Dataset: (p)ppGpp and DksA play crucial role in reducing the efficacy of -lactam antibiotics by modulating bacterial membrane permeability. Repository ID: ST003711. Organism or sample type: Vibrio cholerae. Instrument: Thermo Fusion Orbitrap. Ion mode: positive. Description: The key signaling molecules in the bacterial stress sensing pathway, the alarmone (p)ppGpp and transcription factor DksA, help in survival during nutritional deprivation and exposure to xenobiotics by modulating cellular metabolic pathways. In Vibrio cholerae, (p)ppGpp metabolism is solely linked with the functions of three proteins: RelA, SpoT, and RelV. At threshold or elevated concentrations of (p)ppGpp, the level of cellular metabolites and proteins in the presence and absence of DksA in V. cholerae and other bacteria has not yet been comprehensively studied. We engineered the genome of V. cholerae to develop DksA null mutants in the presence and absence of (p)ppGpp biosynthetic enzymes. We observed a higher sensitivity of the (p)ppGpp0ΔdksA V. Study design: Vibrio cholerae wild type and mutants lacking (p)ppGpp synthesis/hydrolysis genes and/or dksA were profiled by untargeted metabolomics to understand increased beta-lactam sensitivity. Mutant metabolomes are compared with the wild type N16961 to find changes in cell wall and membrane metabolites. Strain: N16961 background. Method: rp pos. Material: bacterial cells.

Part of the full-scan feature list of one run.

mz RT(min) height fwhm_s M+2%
393.1885 9.47 1.8e4 12 -
263.1645 9.47 1.3e4 30 -
87.0442 9.50 3.5e4 7 -
115.1118 9.50 3.1e4 9 -
148.9758 9.50 1.0e4 11 -
261.2213 9.50 8.4e3 9 -
341.3163 9.53 3.0e4 7 -
165.1274 9.53 2.7e4 26 -
263.1253 9.53 2.6e4 7 -
263.0562 9.53 1.9e4 14 -
194.1176 9.53 1.5e4 76 -
245.1511 9.53 1.3e4 7 -
141.1274 9.53 9.8e3 23 -
202.0331 9.53 9.7e3 19 -
233.0769 9.53 9.7e3 11 -
113.0598 9.53 8.9e3 18 -
120.9802 9.53 8.1e3 11 -
393.2972 9.56 3.9e4 9 -
321.1309 9.56 3.5e4 7 -
219.1381 9.56 1.9e4 12 -
214.1131 9.56 1.7e4 51 -
303.2894 9.56 1.6e4 12 -
140.0319 9.56 1.1e4 12 -
127.0754 9.56 8.9e3 9 -
407.3018 9.59 4.1e4 11 -
193.1223 9.59 2.5e4 14 -
227.2006 9.59 2.5e4 53 -
325.2713 9.59 2.1e4 12 -
379.2819 9.59 1.8e4 14 -
478.3679 9.59 1.8e4 23 -
215.1642 9.59 1.6e4 562 -
144.0656 9.59 1.3e4 7 -
329.1727 9.59 1.2e4 27 -
277.0718 9.59 1.2e4 11 -
206.1023 9.59 1.1e4 34 -
133.0860 9.59 8.9e3 11 -
279.0991 9.62 2.1e4 9 -
141.0911 9.62 1.9e4 64 -
259.1307 9.62 1.6e4 12 -
357.1471 9.62 1.3e4 32 -
169.1587 9.62 8.9e3 14 -
172.1696 9.65 4.2e4 9 -
239.1251 9.65 1.4e4 12 -
107.0856 9.65 9.4e3 12 -
527.3115 9.68 4.1e4 7 -
237.1489 9.68 3.1e4 7 -
186.1853 9.68 1.7e4 9 -
189.1274 9.71 2.4e4 14 -
207.1379 9.71 1.7e4 16 -
167.0703 9.71 1.5e4 7 -
244.2271 9.76 4.2e4 5 -
759.4476 9.76 3.1e4 35 -
775.4208 9.76 2.7e4 44 -
237.1462 9.76 2.1e4 33 -
816.4469 9.76 1.2e4 27 -
121.0165 9.76 1.0e4 27 -
242.2479 9.79 3.6e4 12 -
760.4863 9.79 3.6e4 34 -
734.4705 9.79 3.2e4 28 -
213.1250 9.79 2.4e4 7 -
791.4809 9.79 2.2e4 46 -
289.1800 9.79 1.6e4 30 -
763.5054 9.79 1.6e4 26 -
639.9463 9.79 1.3e4 16 -
454.2929 9.79 1.2e4 11 -
181.1224 9.79 1.1e4 9 -
120.0198 9.79 8.8e3 7 -
429.3576 9.82 3.4e4 14 -
314.3054 9.82 2.5e4 9 -
446.3842 9.82 2.3e4 14 -
370.2513 9.82 2.2e4 42 -
187.1118 9.82 2.0e4 21 -
208.1544 9.82 1.2e4 32 -
704.4861 9.82 1.1e4 19 -
818.4637 9.82 1.1e4 11 -
273.2425 9.82 1.1e4 19 -
141.1638 9.82 1.1e4 64 -
90.0551 9.82 8.7e3 16 -
253.1409 9.85 3.7e4 9 -
386.2262 9.85 2.2e4 34 -
229.1798 9.85 9.6e3 30 -
165.0908 9.88 1.8e4 14 -
722.5498 9.88 8.7e3 12 -
314.3418 9.91 2.5e4 7 -
583.2552 9.91 2.0e4 11 -
547.4722 9.91 1.7e4 46 -
480.3085 9.91 1.7e4 16 -
225.1848 9.91 1.2e4 16 -
313.1987 9.91 1.2e4 12 -
589.5192 9.91 1.2e4 11 -
656.4265 9.91 9.3e3 12 -
183.1380 9.91 8.6e3 12 -
251.2007 9.91 8.1e3 11 -
772.5188 9.94 4.2e4 76 -
742.5258 9.94 3.6e4 46 -
331.1882 9.94 2.1e4 7 -
175.1481 9.94 1.8e4 14 -
243.1956 9.94 1.7e4 25 -
288.2533 9.94 1.7e4 14 -
395.3131 9.94 1.6e4 11 -
